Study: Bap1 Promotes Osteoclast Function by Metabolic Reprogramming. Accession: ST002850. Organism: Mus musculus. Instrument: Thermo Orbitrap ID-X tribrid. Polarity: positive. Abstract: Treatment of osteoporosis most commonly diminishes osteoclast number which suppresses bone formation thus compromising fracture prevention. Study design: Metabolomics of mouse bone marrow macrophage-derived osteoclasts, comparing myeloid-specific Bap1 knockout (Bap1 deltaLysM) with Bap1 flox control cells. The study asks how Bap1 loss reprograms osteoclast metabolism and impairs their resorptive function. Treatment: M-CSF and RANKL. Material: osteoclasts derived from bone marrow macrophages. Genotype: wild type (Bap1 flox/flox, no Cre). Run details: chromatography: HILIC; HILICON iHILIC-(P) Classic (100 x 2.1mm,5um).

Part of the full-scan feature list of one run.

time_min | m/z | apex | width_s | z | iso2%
8.24 | 828.757 | 3.0e4 | 13 | - | -
8.24 | 300.701 | 2.5e4 | 15 | - | -
8.24 | 419.256 | 2.4e4 | 9 | - | -
8.24 | 279.686 | 2.1e4 | 11 | - | -
8.24 | 104.100 | 1.8e4 | 17 | - | -
8.24 | 104.098 | 1.2e4 | 24 | - | -
8.24 | 104.075 | 1.0e4 | 13 | - | -
8.24 | 113.107 | 8.1e3 | 60 | - | -
8.24 | 104.091 | 7.9e3 | 7 | - | -
8.28 | 828.089 | 8.6e4 | 9 | 2 | -
8.28 | 828.423 | 5.5e4 | 11 | - | -
8.28 | 709.648 | 4.8e4 | 9 | - | -
8.28 | 432.264 | 3.6e4 | 13 | 2 | -
8.31 | 709.935 | 1.4e5 | 11 | - | -
8.31 | 710.078 | 1.3e5 | 9 | - | -
8.31 | 709.791 | 1.2e5 | 11 | - | -
8.31 | 710.221 | 8.9e4 | 13 | - | -
8.31 | 710.364 | 5.5e4 | 13 | - | -
8.31 | 173.479 | 5.2e4 | 54 | - | -
8.31 | 621.194 | 3.1e4 | 13 | - | -
8.31 | 148.114 | 1.3e4 | 13 | - | -
8.31 | 621.068 | 9.9e3 | 13 | - | -
8.34 | 827.922 | 7.2e4 | 11 | 3 | -
8.34 | 604.385 | 5.6e4 | 7 | - | -
8.34 | 256.030 | 4.9e4 | 9 | - | -
8.34 | 467.254 | 3.7e4 | 19 | 2 | -
8.34 | 375.224 | 3.0e4 | 9 | - | -
8.34 | 193.998 | 3.0e4 | 15 | - | -
8.34 | 621.444 | 2.9e4 | 13 | - | -
8.34 | 104.102 | 2.4e4 | 9 | - | -
8.34 | 621.570 | 2.4e4 | 17 | - | -
8.34 | 433.728 | 2.1e4 | 9 | - | -
8.34 | 151.087 | 1.8e4 | 13 | - | -
8.34 | 165.051 | 1.4e4 | 13 | - | -
8.34 | 104.116 | 1.0e4 | 24 | - | -
8.37 | 173.478 | 4.5e4 | 13 | - | -
8.37 | 486.298 | 2.2e4 | 17 | - | -
8.37 | 274.041 | 2.1e4 | 11 | - | -
8.37 | 390.968 | 1.3e4 | 15 | - | -
8.37 | 307.192 | 8.9e3 | 7 | - | -
